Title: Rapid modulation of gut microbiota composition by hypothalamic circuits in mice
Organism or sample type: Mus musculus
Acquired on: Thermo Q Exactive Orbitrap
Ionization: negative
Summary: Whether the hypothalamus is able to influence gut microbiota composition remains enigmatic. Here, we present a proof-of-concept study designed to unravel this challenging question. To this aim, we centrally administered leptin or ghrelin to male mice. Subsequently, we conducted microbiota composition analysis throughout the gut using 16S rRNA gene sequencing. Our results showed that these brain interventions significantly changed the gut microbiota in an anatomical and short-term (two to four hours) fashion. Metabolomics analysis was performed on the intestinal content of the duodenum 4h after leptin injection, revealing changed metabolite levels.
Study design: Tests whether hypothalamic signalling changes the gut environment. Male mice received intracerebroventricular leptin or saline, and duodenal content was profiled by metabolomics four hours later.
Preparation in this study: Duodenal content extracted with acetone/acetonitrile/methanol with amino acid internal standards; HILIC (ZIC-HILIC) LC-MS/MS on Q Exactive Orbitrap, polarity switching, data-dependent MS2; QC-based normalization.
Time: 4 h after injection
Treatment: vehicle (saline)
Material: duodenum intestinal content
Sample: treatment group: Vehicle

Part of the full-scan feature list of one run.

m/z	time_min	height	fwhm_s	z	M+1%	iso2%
255.030	16.33	4.9e4	42	-	-	-
217.120	16.33	4.5e4	29	-	-	-
69.009	16.33	4.2e4	90	-	-	-
227.129	16.33	3.7e4	61	-	-	-
202.073	16.33	3.5e4	32	-	-	-
327.094	16.33	3.2e4	22	-	-	-
138.032	16.33	3.1e4	39	-	-	-
211.083	16.33	2.9e4	48	-	-	-
113.026	16.38	2.2e5	157	-	-	-
108.044	16.38	6.2e4	109	-	-	-
167.057	16.38	5.3e4	67	-	-	-
172.026	16.38	3.7e4	29	-	-	-
282.252	16.38	3.3e4	52	-	-	-
255.160	16.38	3.1e4	16	-	-	-
550.095	16.44	8.8e4	10	-	-	-
208.055	16.44	5.0e4	64	-	-	-
533.105	16.49	4.3e5	16	1	19	-
241.092	16.49	3.1e5	16	-	-	-
219.110	16.49	2.8e5	13	-	-	-
131.084	16.49	2.6e5	10	-	-	-
236.100	16.49	2.2e5	16	-	-	-
258.082	16.49	1.2e5	16	-	-	-
209.081	16.49	1.1e5	10	-	-	-
345.214	16.49	1.0e5	13	-	-	-
228.983	16.49	7.7e4	23	-	-	-
309.207	16.49	3.6e4	55	-	-	-
303.233	16.54	6.4e5	113	-	-	-
279.233	16.54	6.3e5	90	1	23	-
375.276	16.54	4.6e5	45	-	-	-
400.279	16.54	4.4e5	58	1	7	-
281.248	16.54	2.0e5	77	-	-	-
116.073	16.54	1.4e5	77	-	-	-
185.013	16.54	6.7e4	42	-	-	-
386.241	16.54	6.6e4	16	-	-	-
293.212	16.54	5.9e4	84	-	-	-
326.242	16.54	5.1e4	71	-	-	-
149.046	16.60	5.0e5	74	-	-	-
71.014	16.60	4.3e5	241	-	-	-
144.014	16.60	2.1e5	61	-	-	-
218.104	16.60	2.0e5	122	-	-	-
224.130	16.60	1.3e5	51	-	-	-
202.036	16.60	1.2e5	51	-	-	-
177.041	16.60	1.2e5	87	-	-	-
173.058	16.60	1.1e5	93	-	-	-
295.228	16.60	1.0e5	103	-	-	-
187.073	16.60	9.7e4	32	-	-	-
204.067	16.60	7.1e4	103	-	-	-
163.062	16.60	7.1e4	96	-	-	-
206.083	16.60	6.5e4	141	-	-	-
311.223	16.60	6.5e4	151	-	-	-
276.139	16.60	5.7e4	16	-	-	-
156.031	16.60	5.6e4	64	-	-	-
221.031	16.60	5.5e4	106	-	-	-
94.973	16.60	5.1e4	83	-	-	-
233.931	16.60	4.8e4	55	-	-	-
127.005	16.60	4.5e4	247	-	-	-
186.114	16.60	4.5e4	64	-	-	-
437.291	16.60	3.5e4	35	-	-	-
391.244	16.60	3.4e4	19	-	-	-
157.038	16.60	2.9e4	26	-	-	-
91.027	16.65	3.3e5	19	-	-	-
147.031	16.65	3.2e5	148	-	-	-
174.042	16.65	1.7e5	154	-	-	-
168.079	16.65	1.5e5	13	-	-	-
145.015	16.65	1.4e5	58	-	-	-
188.057	16.65	1.3e5	51	-	-	-
125.001	16.65	1.0e5	80	-	-	-
176.040	16.65	8.9e4	93	-	-	-
329.270	16.65	7.9e4	77	-	-	-
152.031	16.65	6.9e4	186	-	-	-
126.906	16.65	6.8e4	26	-	-	-
277.217	16.65	6.0e4	42	-	-	-
116.908	16.65	5.4e4	45	-	-	-
143.072	16.65	5.2e4	90	-	-	-
147.051	16.65	4.9e4	90	-	-	-
243.010	16.65	4.5e4	35	-	-	-
203.068	16.65	4.1e4	32	-	-	-
329.249	16.65	2.7e4	29	-	-	-
84.021	16.65	2.5e4	19	-	-	-
255.110	16.70	4.5e5	13	-	-	-
68.996	16.70	3.7e5	23	-	-	-
222.027	16.70	2.4e5	100	-	-	-
178.052	16.70	2.1e5	80	-	-	-
325.239	16.70	2.1e5	48	-	-	-
179.057	16.70	1.6e5	115	-	-	-
304.236	16.70	1.5e5	51	-	-	-
283.264	16.70	1.2e5	55	-	-	-
327.254	16.70	1.0e5	87	-	-	-
203.937	16.70	1.0e5	202	-	-	-
376.279	16.70	9.8e4	32	-	-	-
162.024	16.70	6.0e4	135	-	-	-
349.239	16.70	5.8e4	90	-	-	-
371.208	16.70	5.5e4	55	-	-	-
184.074	16.70	5.3e4	61	-	-	-
272.173	16.70	3.6e4	19	-	-	-
214.881	16.76	4.9e5	19	-	-	-
225.100	16.76	2.8e5	16	-	-	-
83.026	16.76	1.6e5	234	-	-	-
255.233	16.76	1.0e5	93	-	-	-
159.031	16.76	6.6e4	35	-	-	-
315.204	16.76	6.4e4	19	-	-	-
385.223	16.76	4.5e4	145	-	-	-
141.020	16.76	4.3e4	39	-	-	-
139.053	16.76	3.0e4	19	-	-	-
568.311	16.81	2.1e5	16	-	-	-
152.997	16.81	1.5e5	96	-	-	-
283.105	16.81	5.4e4	13	-	-	-
190.052	16.81	5.0e4	93	-	-	-
189.041	16.81	4.4e4	32	-	-	-
160.898	16.81	3.3e4	51	-	-	-
306.077	16.81	3.1e4	19	-	-	-
142.983	16.87	5.5e4	84	-	-	-
210.932	16.87	4.0e4	35	-	-	-
134.001	16.87	3.1e4	26	-	-	-
305.249	16.87	2.4e4	51	-	-	-
235.954	16.92	2.4e5	32	-	-	-
208.935	16.92	1.3e5	138	-	-	-
217.992	16.92	5.9e4	234	-	-	-
82.947	16.92	5.9e4	112	-	-	-
91.022	16.92	5.6e4	35	-	-	-
174.024	16.92	4.1e4	29	-	-	-
183.056	16.92	3.3e4	32	-	-	-
229.005	16.97	1.1e5	205	-	-	-
172.063	16.97	5.4e4	119	-	-	-
81.979	16.97	5.0e4	16	-	-	-
154.929	16.97	4.8e4	132	-	-	-
91.028	17.02	4.1e5	48	-	-	-
179.036	17.02	4.8e4	64	-	-	-
192.052	17.02	3.6e4	42	-	-	-
225.100	17.13	3.6e5	13	-	-	-
182.981	17.13	1.3e5	55	-	-	-
92.035	17.13	6.5e4	243	-	-	-
245.055	17.13	5.9e4	39	-	-	-
69.009	17.13	4.8e4	138	-	-	-
301.238	17.13	4.8e4	109	-	-	-
84.991	17.13	4.3e4	61	-	-	-
213.088	17.13	2.7e4	26	-	-	-
255.110	17.19	7.1e5	13	1	12	-
91.991	17.19	6.6e4	58	-	-	-
62.985	17.19	4.8e4	71	-	-	-
213.125	17.19	3.4e4	83	-	-	-
201.089	17.24	6.9e4	112	-	-	-
132.014	17.24	6.4e4	45	-	-	-
142.976	17.24	5.3e4	16	-	-	-
168.888	17.24	4.8e4	32	-	-	-
175.970	17.24	3.8e4	96	-	-	-
255.822	17.29	8.7e5	16	-	-	-
257.819	17.29	7.9e5	19	-	-	-
205.840	17.29	7.7e5	13	-	-	-
158.848	17.29	7.0e5	19	-	-	-
218.966	17.29	5.0e5	13	-	-	-
116.037	17.29	4.9e5	19	-	-	-
146.029	17.29	4.7e5	19	-	-	-
68.996	17.29	4.1e5	52	-	-	-
142.052	17.29	3.6e5	106	-	-	-
102.021	17.29	3.5e5	16	-	-	-
73.030	17.29	3.5e5	13	-	-	-
201.803	17.29	3.4e5	13	-	-	-
129.021	17.29	3.4e5	183	-	-	-
514.284	17.29	3.2e5	13	-	-	-
119.036	17.29	3.2e5	19	-	-	-
158.083	17.29	2.9e5	19	-	-	-
220.963	17.29	1.7e5	13	-	-	-
193.816	17.29	1.3e5	13	-	-	-
99.010	17.29	1.3e5	19	-	-	-
107.995	17.29	1.1e5	29	-	-	-
229.006	17.29	9.8e4	208	-	-	-
182.981	17.29	9.7e4	106	-	-	-
129.034	17.29	9.6e4	19	-	-	-
90.989	17.29	9.4e4	58	-	-	-
84.010	17.29	8.8e4	35	-	-	-
155.875	17.29	7.9e4	26	-	-	-
226.997	17.29	7.4e4	42	-	-	-
118.905	17.29	7.0e4	135	-	-	-
205.036	17.29	6.5e4	26	-	-	-
143.036	17.29	6.4e4	87	-	-	-
139.005	17.29	6.2e4	45	-	-	-
178.978	17.29	5.3e4	170	-	-	-
185.058	17.29	4.7e4	51	-	-	-
141.032	17.29	4.5e4	83	-	-	-
170.047	17.29	2.7e4	35	-	-	-
90.981	17.35	4.7e5	77	-	-	-
259.816	17.35	2.7e5	16	-	-	-
125.026	17.35	1.5e5	26	-	-	-
181.038	17.35	1.4e5	206	-	-	-
221.903	17.35	1.1e5	35	-	-	-
297.244	17.35	1.1e5	100	-	-	-
199.039	17.35	8.3e4	19	-	-	-
309.280	17.35	7.2e4	35	-	-	-
219.846	17.35	6.9e4	13	-	-	-
165.076	17.35	6.1e4	116	-	-	-
208.055	17.35	5.3e4	39	-	-	-
146.066	17.35	4.2e4	22	-	-	-
246.988	17.35	4.1e4	119	-	-	-
256.822	17.35	3.8e4	19	-	-	-
135.046	17.35	3.2e4	39	-	-	-
138.032	17.35	2.9e4	26	-	-	-
257.176	17.35	2.9e4	45	-	-	-
158.058	17.40	9.1e5	29	1	5	-
312.095	17.40	6.5e5	90	1	11	-
327.233	17.40	5.1e5	16	1	28	-
148.045	17.40	4.7e5	100	-	-	-
423.275	17.40	4.0e5	39	1	29	-
401.292	17.40	3.6e5	26	1	27	-
161.047	17.40	3.3e5	19	-	-	-
151.062	17.40	2.6e5	90	-	-	-
120.014	17.40	2.6e5	176	-	-	-
180.068	17.40	1.7e5	87	-	-	-
248.078	17.40	1.4e5	35	-	-	-
447.275	17.40	1.1e5	103	-	-	-
88.041	17.40	1.1e5	42	-	-	-
277.123	17.40	1.1e5	64	-	-	-
115.016	17.40	8.7e4	16	-	-	-
236.005	17.40	8.2e4	29	-	-	-
299.259	17.40	8.1e4	144	-	-	-
389.247	17.40	7.8e4	19	-	-	-
271.228	17.40	7.7e4	39	-	-	-
661.506	17.40	6.8e4	90	-	-	-
415.270	17.40	6.3e4	122	-	-	-
227.141	17.40	6.2e4	45	-	-	-
125.048	17.40	5.4e4	119	-	-	-
329.270	17.40	5.3e4	61	-	-	-
197.058	17.40	4.4e4	48	-	-	-
85.030	17.40	3.9e4	26	-	-	-
171.104	17.40	3.8e4	26	-	-	-
186.115	17.40	3.6e4	23	-	-	-
121.031	17.45	2.1e5	742	-	-	-
289.068	17.45	1.7e5	190	-	-	-
397.260	17.45	7.1e4	16	-	-	-
136.030	17.45	6.9e4	340	-	-	-
164.949	17.45	6.4e4	80	-	-	-
144.993	17.45	6.2e4	176	-	-	-
223.047	17.45	4.5e4	19	-	-	-
127.053	17.45	4.4e4	26	-	-	-
128.879	17.45	3.6e4	29	-	-	-
188.934	17.51	3.9e4	84	-	-	-
154.920	17.51	3.5e4	29	-	-	-
297.113	17.56	5.5e4	254	-	-	-
91.028	17.61	3.4e5	58	-	-	-
282.121	17.61	2.2e5	13	-	-	-
164.958	17.61	8.3e4	138	-	-	-
689.539	17.61	7.2e4	22	-	-	-
450.286	17.61	3.8e4	84	-	-	-
268.105	17.67	1.2e5	19	-	-	-
183.001	17.67	6.0e4	42	-	-	-
662.509	17.67	4.1e4	71	-	-	-
437.292	17.67	3.8e4	93	-	-	-
136.053	17.67	3.0e4	23	-	-	-
232.945	17.67	2.7e4	26	-	-	-
211.084	17.72	1.7e5	26	-	-	-
159.973	17.72	7.3e4	112	-	-	-
241.094	17.78	3.5e5	23	-	-	-
92.011	17.78	8.1e4	48	-	-	-
304.089	17.78	4.2e4	19	-	-	-
665.537	17.78	4.0e4	77	-	-	-
265.950	17.78	3.9e4	26	-	-	-
199.888	17.78	3.6e4	16	-	-	-
140.013	17.78	3.5e4	39	-	-	-
136.911	17.78	3.0e4	64	-	-	-
134.001	17.78	2.7e4	26	-	-	-
243.010	17.83	3.0e4	32	-	-	-
229.156	17.88	4.3e4	32	-	-	-
229.006	17.94	7.2e4	61	-	-	-
282.157	17.94	5.5e4	32	-	-	-
237.951	17.94	3.5e4	39	-	-	-
255.010	17.94	3.5e4	74	-	-	-
245.055	17.94	3.1e4	51	-	-	-
173.083	17.94	3.0e4	38	-	-	-
61.990	17.99	3.7e4	39	-	-	-
342.141	17.99	3.5e4	16	-	-	-
243.062	18.04	1.0e5	173	-	-	-
453.286	18.04	8.6e4	148	-	-	-
317.183	18.04	4.8e4	19	-	-	-
347.194	18.10	1.9e5	13	-	-	-
274.152	18.10	1.5e5	13	-	-	-
142.976	18.10	4.6e4	67	-	-	-
84.991	18.10	4.1e4	125	-	-	-
84.010	18.10	3.9e4	22	-	-	-
236.954	18.10	3.2e4	38	-	-	-
309.280	18.10	3.0e4	22	-	-	-
343.894	18.10	2.9e4	22	-	-	-
299.919	18.10	2.8e4	35	-	-	-
91.028	18.15	3.5e5	67	-	-	-
90.982	18.15	2.4e5	19	-	-	-
452.302	18.15	2.0e5	991	-	-	-
91.018	18.15	8.6e4	77	-	-	-
184.073	18.15	4.1e4	74	-	-	-
235.954	18.20	2.5e5	100	-	-	-
303.167	18.20	8.8e4	13	-	-	-
169.063	18.20	6.2e4	19	-	-	-
84.944	18.20	5.6e4	260	-	-	-
450.286	18.20	4.3e4	90	-	-	-
198.089	18.20	4.0e4	45	-	-	-
91.097	18.20	3.8e4	29	-	-	-
407.281	18.20	3.7e4	39	-	-	-
162.895	18.20	3.4e4	19	-	-	-
248.887	18.20	3.3e4	22	-	-	-
164.029	18.20	3.0e4	22	-	-	-
140.048	18.20	2.9e4	58	-	-	-
274.140	18.20	2.9e4	13	-	-	-
216.136	18.26	3.0e5	13	-	-	-
126.906	18.26	4.1e4	90	-	-	-
91.027	18.31	3.0e5	13	-	-	-
194.104	18.31	6.3e4	109	-	-	-
61.986	18.31	5.5e4	71	-	-	-
435.276	18.31	4.5e4	42	-	-	-
327.095	18.31	4.4e4	35	-	-	-
227.141	18.31	3.8e4	51	-	-	-
169.088	18.31	3.0e4	48	-	-	-
138.861	18.31	2.8e4	51	-	-	-
184.062	18.31	2.4e4	19	-	-	-
68.996	18.36	3.5e5	16	-	-	-
91.016	18.36	1.1e5	29	-	-	-
162.057	18.36	6.6e4	145	-	-	-
160.042	18.36	5.2e4	173	-	-	-
157.884	18.36	4.7e4	19	-	-	-
287.147	18.36	4.5e4	13	-	-	-
135.922	18.36	4.0e4	29	-	-	-
224.042	18.36	3.9e4	58	-	-	-
269.088	18.36	3.5e4	51	-	-	-
246.146	18.42	3.5e5	16	-	-	-
451.270	18.47	5.3e4	68	-	-	-
98.026	18.47	4.6e4	19	-	-	-
210.932	18.47	3.8e4	71	-	-	-
274.177	18.47	3.2e4	29	-	-	-
200.105	18.47	2.6e4	32	-	-	-
135.046	18.47	2.6e4	19	-	-	-
132.869	18.52	4.9e5	180	-	-	-
202.121	18.52	1.5e5	13	-	-	-
403.307	18.52	1.1e5	257	-	-	-
368.281	18.52	6.1e4	231	-	-	-
134.029	18.52	4.7e4	42	-	-	-
142.997	18.52	3.3e4	23	-	-	-
181.073	18.52	3.1e4	32	-	-	-
112.042	18.58	6.7e4	334	-	-	-
185.013	18.58	4.5e4	125	-	-	-
127.053	18.58	4.5e4	51	-	-	-
213.911	18.58	3.9e4	96	-	-	-
260.136	18.63	2.0e5	16	-	-	-
90.996	18.63	1.1e5	45	-	-	-
245.055	18.63	3.9e4	26	-	-	-
157.038	18.63	3.1e4	58	-	-	-
172.987	18.63	2.8e4	55	-	-	-
259.141	18.69	7.6e4	16	-	-	-
242.944	18.79	4.7e4	74	-	-	-
73.971	18.79	3.8e4	61	-	-	-
127.941	18.79	3.4e4	58	-	-	-
157.972	18.79	2.8e4	16	-	-	-
143.072	18.85	4.9e4	55	-	-	-
90.981	18.90	3.6e5	35	-	-	-
232.130	18.95	2.9e5	16	-	-	-
248.960	19.01	1.0e5	212	-	-	-
582.511	19.01	5.8e4	32	-	-	-
185.057	19.01	4.5e4	32	-	-	-
125.048	19.01	4.4e4	64	-	-	-
172.063	19.01	4.3e4	29	-	-	-
145.015	19.01	4.1e4	26	-	-	-
114.021	19.01	3.8e4	144	-	-	-
162.833	19.06	7.7e4	13	-	-	-
104.955	19.06	6.8e4	251	-	-	-
180.017	19.06	3.1e4	39	-	-	-
209.067	19.11	8.5e5	19	-	-	-
158.848	19.11	8.4e5	26	-	-	-
130.089	19.11	8.2e5	13	-	-	-
115.005	19.11	7.1e5	16	-	-	-
119.948	19.11	6.8e5	289	-	-	-
207.052	19.11	6.2e5	16	-	-	-
75.009	19.11	5.5e5	476	-	-	-
195.052	19.11	4.9e5	16	-	-	-
259.816	19.11	3.8e5	19	-	-	-
201.803	19.11	3.5e5	13	-	-	-
218.966	19.11	3.3e5	13	-	-	-
146.029	19.11	3.2e5	16	-	-	-
148.045	19.11	3.1e5	35	-	-	-
144.031	19.11	2.6e5	16	-	-	-
161.047	19.11	2.3e5	39	-	-	-
193.036	19.11	2.3e5	29	-	-	-
158.083	19.11	2.1e5	23	-	-	-
205.840	19.11	2.0e5	13	-	-	-
116.073	19.11	2.0e5	13	-	-	-
119.036	19.11	1.9e5	16	-	-	-
73.030	19.11	1.9e5	13	-	-	-
207.837	19.11	1.7e5	13	-	-	-
88.041	19.11	1.7e5	23	-	-	-
123.063	19.11	1.5e5	29	-	-	-
91.014	19.11	1.5e5	39	-	-	-
187.110	19.11	1.5e5	39	-	-	-
187.098	19.11	1.4e5	19	-	-	-
151.062	19.11	1.2e5	19	-	-	-
103.005	19.11	1.2e5	23	-	-	-
138.021	19.11	1.2e5	270	-	-	-
219.015	19.11	1.2e5	29	-	-	-
155.000	19.11	1.1e5	19	-	-	-
88.005	19.11	1.0e5	55	-	-	-
190.055	19.11	9.3e4	19	-	-	-
256.822	19.11	9.2e4	16	-	-	-
177.041	19.11	8.9e4	32	-	-	-
137.026	19.11	8.7e4	68	-	-	-
197.023	19.11	8.5e4	16	-	-	-
258.819	19.11	8.5e4	16	-	-	-
